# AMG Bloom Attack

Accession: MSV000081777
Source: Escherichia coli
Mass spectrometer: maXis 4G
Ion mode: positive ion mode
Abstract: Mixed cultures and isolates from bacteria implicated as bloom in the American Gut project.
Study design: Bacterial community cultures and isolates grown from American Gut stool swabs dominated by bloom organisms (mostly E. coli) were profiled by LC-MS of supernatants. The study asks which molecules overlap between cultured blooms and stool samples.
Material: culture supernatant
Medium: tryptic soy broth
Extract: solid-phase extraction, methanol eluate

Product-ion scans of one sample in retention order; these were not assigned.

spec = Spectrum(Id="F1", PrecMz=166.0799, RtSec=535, mz_values=np.array([80.9398,103.0425,107.0511,120.0708,124.0770,125.0565,125.0689,136.0890,139.1071,166.0810]), intensity_values=np.array([12,26,12,80,100,30,22,13,36,74]))

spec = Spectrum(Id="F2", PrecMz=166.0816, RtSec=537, mz_values=np.array([85.0304,95.0529,103.0428,120.0694,123.0396,123.0736,124.0744,137.0983,139.1073,166.0799]), intensity_values=np.array([22,27,20,100,21,21,95,22,34,88]))

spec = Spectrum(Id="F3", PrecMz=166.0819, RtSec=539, mz_values=np.array([83.0509,120.0696,121.9543,124.0763,125.0540,125.0709,139.1138,149.0422,150.0463,166.0847]), intensity_values=np.array([32,67,21,100,18,36,29,27,21,86]))

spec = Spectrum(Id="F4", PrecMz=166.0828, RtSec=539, mz_values=np.array([95.0518,109.0651,120.0677,122.0624,123.0750,124.0763,125.0615,126.0427,133.0418,166.0844]), intensity_values=np.array([12,25,30,13,12,66,26,15,14,100]))

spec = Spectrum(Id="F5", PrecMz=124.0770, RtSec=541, mz_values=np.array([83.0337,83.0523,96.0624,97.0659,106.0654,107.0635,121.9560,124.0771]), intensity_values=np.array([1,3,1,1,3,2,1,100]))

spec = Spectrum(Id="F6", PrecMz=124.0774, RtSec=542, mz_values=np.array([80.0431,81.0249,82.0572,83.0528,83.1155,106.0664,107.0493,124.0777]), intensity_values=np.array([1,1,2,2,2,3,1,100]))

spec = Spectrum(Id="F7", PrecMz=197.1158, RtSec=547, mz_values=np.array([98.0530,100.0692,124.1056,137.0796,141.1334,153.0561,154.0616,169.1248,177.1016,197.1169]), intensity_values=np.array([7,5,3,3,7,3,3,14,3,100]))

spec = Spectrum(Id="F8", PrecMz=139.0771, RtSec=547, mz_values=np.array([82.0592,93.0381,94.0202,95.0534,110.0703,120.0385,121.0630,122.0747,124.0548,139.0780]), intensity_values=np.array([7,6,6,7,12,28,33,11,9,100]))

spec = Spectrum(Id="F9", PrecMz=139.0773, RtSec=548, mz_values=np.array([80.9431,96.0487,107.0492,108.0581,109.0690,113.0605,121.0329,121.0644,139.0756]), intensity_values=np.array([6,8,3,5,12,4,5,19,100]))

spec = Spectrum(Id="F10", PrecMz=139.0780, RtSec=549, mz_values=np.array([79.0169,95.0569,96.0652,108.0739,109.0696,116.9653,120.0403,121.0655,139.0790]), intensity_values=np.array([6,8,12,7,7,7,5,35,100]))

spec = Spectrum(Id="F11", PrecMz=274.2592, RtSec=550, mz_values=np.array([88.0701,106.0911,107.9647,114.0865,201.0271,205.9948,230.0852,259.1285,260.1322,274.2580]), intensity_values=np.array([20,10,12,10,8,8,9,8,9,100]))

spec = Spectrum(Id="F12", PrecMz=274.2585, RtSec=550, mz_values=np.array([85.0993,87.9383,102.0841,126.0487,168.0733,212.2193,256.1267,256.2541,257.0584,274.2580]), intensity_values=np.array([8,6,5,7,4,9,5,13,5,100]))

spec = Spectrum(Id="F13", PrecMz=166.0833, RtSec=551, mz_values=np.array([95.0542,120.0721,122.0734,124.0782,125.0598,131.0338,137.1052,139.1139,149.0987,166.0829]), intensity_values=np.array([19,100,22,25,13,14,9,19,17,67]))

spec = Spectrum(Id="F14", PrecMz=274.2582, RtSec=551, mz_values=np.array([88.0312,88.0680,91.0491,110.0646,117.0609,122.0654,217.1504,255.2533,259.1286,274.2597]), intensity_values=np.array([8,20,7,9,9,7,7,13,26,100]))

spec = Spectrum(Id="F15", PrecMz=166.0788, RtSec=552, mz_values=np.array([95.0542,107.0589,120.0400,120.0718,121.0657,124.0776,131.0454,139.0800,139.1158,149.0504]), intensity_values=np.array([14,5,7,100,11,38,6,6,16,8]))

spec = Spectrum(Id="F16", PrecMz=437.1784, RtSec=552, mz_values=np.array([98.9097,136.0687,166.0796,203.0901,204.0948,207.0962,225.0250,267.0997,269.0522,326.1836]), intensity_values=np.array([4,34,4,100,6,11,5,9,4,4]))

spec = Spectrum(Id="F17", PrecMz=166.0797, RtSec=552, mz_values=np.array([95.0529,112.0652,120.0725,122.0783,124.0807,125.0621,125.9773,134.0769,135.0950,139.1125]), intensity_values=np.array([29,7,100,7,38,12,6,6,6,11]))

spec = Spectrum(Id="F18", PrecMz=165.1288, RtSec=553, mz_values=np.array([84.0434,95.0532,103.0505,120.0433,120.0747,121.0770,124.0805,139.1132,149.1060,165.1292]), intensity_values=np.array([11,27,8,10,81,14,37,10,10,100]))

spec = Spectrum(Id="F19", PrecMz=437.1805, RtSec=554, mz_values=np.array([91.0475,136.0651,177.1018,185.0788,203.0910,207.0995,228.1270,267.0829,273.1375,435.2894]), intensity_values=np.array([7,20,8,8,100,14,7,7,7,6]))

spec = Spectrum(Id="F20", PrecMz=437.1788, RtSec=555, mz_values=np.array([100.0322,105.0382,136.0689,137.0649,183.1412,203.0928,204.0968,205.0862,207.0954,359.0905]), intensity_values=np.array([7,6,28,7,7,100,23,6,17,6]))

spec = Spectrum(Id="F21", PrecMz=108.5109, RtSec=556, mz_values=np.array([97.0012]), intensity_values=np.array([100]))

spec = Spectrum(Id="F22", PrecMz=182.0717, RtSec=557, mz_values=np.array([82.0606,95.0801,138.0553,152.0866,152.1114,153.1297,154.1316,164.0614,164.1046,182.0704]), intensity_values=np.array([5,5,11,6,6,29,5,18,7,100]))

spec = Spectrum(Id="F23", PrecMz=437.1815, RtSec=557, mz_values=np.array([86.0905,89.0611,91.0506,136.0676,203.0933,207.1060,267.0609,267.0977,321.1275,401.1820]), intensity_values=np.array([8,10,10,15,100,16,14,11,9,8]))

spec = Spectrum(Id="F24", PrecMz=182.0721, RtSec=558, mz_values=np.array([110.0647,121.0665,139.0423,140.0594,153.1310,154.1310,155.1101,163.0818,178.1253,182.0708]), intensity_values=np.array([13,7,8,10,12,6,7,8,7,100]))

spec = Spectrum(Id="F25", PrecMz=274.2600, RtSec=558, mz_values=np.array([88.0690,120.0731,128.0909,175.0849,186.1209,204.0562,231.1416,256.2454,259.1304,274.2607]), intensity_values=np.array([8,6,6,6,8,7,6,14,28,100]))

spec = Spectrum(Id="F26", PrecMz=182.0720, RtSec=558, mz_values=np.array([84.0738,125.0634,132.9612,136.0711,139.9081,153.1317,155.1150,164.0610,165.0926,182.0706]), intensity_values=np.array([12,8,11,9,8,42,11,12,19,100]))

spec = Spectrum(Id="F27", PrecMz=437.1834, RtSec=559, mz_values=np.array([136.0698,140.1364,199.9751,203.0915,207.1020,211.1372,221.0503,229.1550,235.1009,267.0702]), intensity_values=np.array([31,7,6,100,22,7,7,6,11,7]))

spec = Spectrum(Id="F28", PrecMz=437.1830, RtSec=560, mz_values=np.array([99.1121,136.0660,137.0617,137.0739,203.0918,204.0987,207.1064,235.0842,268.1635,435.2296]), intensity_values=np.array([5,25,4,5,100,14,11,4,4,6]))

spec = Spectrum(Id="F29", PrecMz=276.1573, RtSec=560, mz_values=np.array([88.0724,91.0503,115.9567,120.0747,121.0757,231.1432,251.8997,259.1237,274.2624,276.1553]), intensity_values=np.array([12,12,12,12,15,12,13,24,100,60]))

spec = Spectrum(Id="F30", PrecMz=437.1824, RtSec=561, mz_values=np.array([119.0426,136.0687,137.0661,156.0684,170.1108,203.0935,204.0934,207.1051,211.1454,235.0975]), intensity_values=np.array([5,38,7,5,5,100,13,17,9,10]))

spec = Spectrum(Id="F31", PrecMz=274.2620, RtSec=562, mz_values=np.array([84.0760,88.0720,106.0771,175.0787,179.0438,213.2177,231.2418,258.0660,259.1336,274.2618]), intensity_values=np.array([8,17,6,19,11,6,6,7,26,100]))

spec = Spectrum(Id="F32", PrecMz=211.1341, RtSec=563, mz_values=np.array([86.0767,86.0914,96.0401,127.0920,137.0896,154.0629,164.1099,168.0669,183.1356,211.1341]), intensity_values=np.array([4,22,4,4,6,4,4,5,11,100]))

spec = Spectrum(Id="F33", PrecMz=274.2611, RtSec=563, mz_values=np.array([84.0746,92.0514,106.0794,113.0268,119.0440,186.1181,202.1002,259.1315,259.1833,274.2604]), intensity_values=np.array([7,7,10,8,8,9,8,17,8,100]))

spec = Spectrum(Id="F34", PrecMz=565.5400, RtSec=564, mz_values=np.array([281.2831,282.2653,283.2708,299.2918,309.3153,310.2983,311.2977,327.3234,328.3263,565.5409]), intensity_values=np.array([33,100,11,24,15,95,16,26,10,53]))

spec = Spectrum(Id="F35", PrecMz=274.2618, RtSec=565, mz_values=np.array([102.0847,106.0791,107.9611,120.0771,141.0584,168.0800,175.0809,180.0684,182.0764,274.2625]), intensity_values=np.array([13,18,8,10,9,11,13,10,9,100]))

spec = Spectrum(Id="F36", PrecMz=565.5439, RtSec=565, mz_values=np.array([281.2843,282.2676,283.2703,299.2923,309.3136,310.2977,311.3024,327.3242,328.3293,565.5428]), intensity_values=np.array([28,90,14,58,25,87,15,53,13,100]))

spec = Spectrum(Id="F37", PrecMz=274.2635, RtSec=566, mz_values=np.array([88.0702,96.0402,118.0519,147.0843,175.0780,231.1408,254.9767,259.1325,272.2447,274.2607]), intensity_values=np.array([35,7,11,10,10,8,9,32,7,100]))

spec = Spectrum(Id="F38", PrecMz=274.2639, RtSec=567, mz_values=np.array([112.0697,139.0719,158.0889,175.0788,231.1539,236.9817,242.1842,256.2471,259.1288,274.2615]), intensity_values=np.array([4,4,4,4,4,4,4,4,17,100]))

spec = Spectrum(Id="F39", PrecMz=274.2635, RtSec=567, mz_values=np.array([88.0723,91.0477,106.0804,120.0669,125.0810,129.0960,232.1205,235.0836,259.1259,274.2651]), intensity_values=np.array([12,3,5,4,4,6,5,4,8,100]))

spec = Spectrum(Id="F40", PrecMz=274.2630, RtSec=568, mz_values=np.array([88.0696,105.0661,106.0805,111.0908,175.0777,228.1317,245.0957,254.2356,259.1386,274.2646]), intensity_values=np.array([10,6,11,5,5,4,6,5,5,100]))

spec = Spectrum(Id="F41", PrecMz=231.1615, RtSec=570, mz_values=np.array([86.0917,87.0959,96.9949,117.0532,118.0844,121.0570,185.1552,186.1638,212.1004,231.1625]), intensity_values=np.array([100,13,2,2,4,2,4,2,2,20]))

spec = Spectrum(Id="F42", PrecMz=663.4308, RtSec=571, mz_values=np.array([327.0660,383.1269,439.1892,440.1948,495.2479,496.2521,551.3099,607.3696,608.3726,663.4308]), intensity_values=np.array([45,64,100,32,87,34,28,87,43,100]))

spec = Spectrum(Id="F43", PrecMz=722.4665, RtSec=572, mz_values=np.array([327.0667,383.1273,439.1886,495.2491,496.2539,607.3710,663.4304,664.4328,685.4124,686.4151]), intensity_values=np.array([27,16,30,59,19,23,84,38,100,26]))

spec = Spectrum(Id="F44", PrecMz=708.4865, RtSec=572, mz_values=np.array([327.0639,383.1254,439.1875,495.2486,496.2511,551.3074,607.3713,663.4331,664.4273,708.4802]), intensity_values=np.array([14,13,36,76,30,13,20,100,48,15]))

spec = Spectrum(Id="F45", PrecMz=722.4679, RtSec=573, mz_values=np.array([251.0382,327.0682,383.1281,439.1891,495.2502,607.3739,663.4315,664.4344,685.4123,686.4142]), intensity_values=np.array([14,33,24,45,68,27,84,34,100,20]))

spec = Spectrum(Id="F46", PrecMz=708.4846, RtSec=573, mz_values=np.array([327.0666,383.1210,439.1935,440.1990,495.2486,496.2493,551.3092,607.3721,663.4308,664.4327]), intensity_values=np.array([39,14,49,20,100,14,28,26,79,56]))

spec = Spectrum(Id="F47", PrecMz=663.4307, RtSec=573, mz_values=np.array([327.0671,383.1281,439.1942,440.1995,495.2498,496.2643,551.3093,607.3690,608.3739,663.4286]), intensity_values=np.array([28,34,56,28,59,15,33,80,20,100]))

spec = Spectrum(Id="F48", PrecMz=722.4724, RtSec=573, mz_values=np.array([251.0405,327.0667,439.1895,440.1937,495.2526,607.3668,663.4331,664.4305,685.4139,686.4191]), intensity_values=np.array([17,27,44,15,51,24,73,35,100,30]))

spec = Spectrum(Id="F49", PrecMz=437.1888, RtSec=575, mz_values=np.array([136.0704,161.0697,162.0831,183.1376,200.1962,203.0957,204.0916,207.1058,235.0975,242.2407]), intensity_values=np.array([30,8,9,7,7,100,17,15,13,11]))

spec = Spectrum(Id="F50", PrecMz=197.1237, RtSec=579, mz_values=np.array([98.0571,112.0249,113.0683,114.0548,120.0705,124.1108,133.0720,141.0460,169.1350,197.1235]), intensity_values=np.array([18,5,7,6,9,5,6,5,21,100]))

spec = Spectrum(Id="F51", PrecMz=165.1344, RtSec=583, mz_values=np.array([83.0561,84.0373,107.0515,120.0780,121.0812,123.0850,124.0867,137.0979,147.0905,165.1346]), intensity_values=np.array([9,9,10,71,10,6,22,9,6,100]))

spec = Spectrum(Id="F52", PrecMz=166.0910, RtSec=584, mz_values=np.array([95.0596,103.0497,108.0879,120.0779,123.0884,124.0833,125.0866,139.1183,149.0520,166.0938]), intensity_values=np.array([18,9,9,100,9,62,11,10,9,82]))

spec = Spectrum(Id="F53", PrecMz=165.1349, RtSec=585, mz_values=np.array([83.0816,95.0579,107.0642,120.0779,121.0723,123.0888,124.0842,125.0702,138.0745,165.1378]), intensity_values=np.array([9,45,11,62,8,11,64,13,11,100]))

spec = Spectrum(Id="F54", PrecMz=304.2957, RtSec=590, mz_values=np.array([87.0976,91.0519,154.0718,165.1376,212.2348,243.1527,260.1243,272.1701,302.3039,304.2922]), intensity_values=np.array([9,27,9,11,15,7,12,8,11,100]))

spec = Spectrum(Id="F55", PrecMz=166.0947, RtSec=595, mz_values=np.array([95.0588,103.0546,120.0795,124.0850,125.0670,125.0986,132.0601,148.0938,149.0743,166.0963]), intensity_values=np.array([16,20,60,98,23,8,9,9,14,100]))

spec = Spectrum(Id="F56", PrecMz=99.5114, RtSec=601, mz_values=np.array([74.9360,78.9981,83.9961,88.0033,88.9567,89.0014,92.9471,97.0082,98.0064]), intensity_values=np.array([2,6,4,40,1,5,4,100,20]))

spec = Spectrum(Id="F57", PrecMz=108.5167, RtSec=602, mz_values=np.array([77.9963,87.0031,88.0031,95.0084,96.0080,97.0092,98.0107,105.0122,106.0133,107.0145]), intensity_values=np.array([14,100,20,11,61,44,19,8,20,11]))

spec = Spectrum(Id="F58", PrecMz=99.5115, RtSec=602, mz_values=np.array([74.9356,78.9990,87.0037,88.0036,89.0006,90.9479,94.9416,96.0089,97.0084,98.0067]), intensity_values=np.array([3,6,11,42,8,2,2,2,100,25]))

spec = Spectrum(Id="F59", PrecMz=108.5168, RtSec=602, mz_values=np.array([77.9970,82.9983,86.0070,87.0034,95.0100,96.0087,97.0093,98.0139,105.0144,106.0153]), intensity_values=np.array([7,2,9,100,6,74,4,4,7,5]))

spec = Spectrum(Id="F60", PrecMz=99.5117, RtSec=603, mz_values=np.array([74.9361,77.0143,78.9937,87.0031,88.0031,89.9991,90.9443,96.0087,97.0087,98.0059]), intensity_values=np.array([2,4,4,58,30,2,7,47,100,11]))
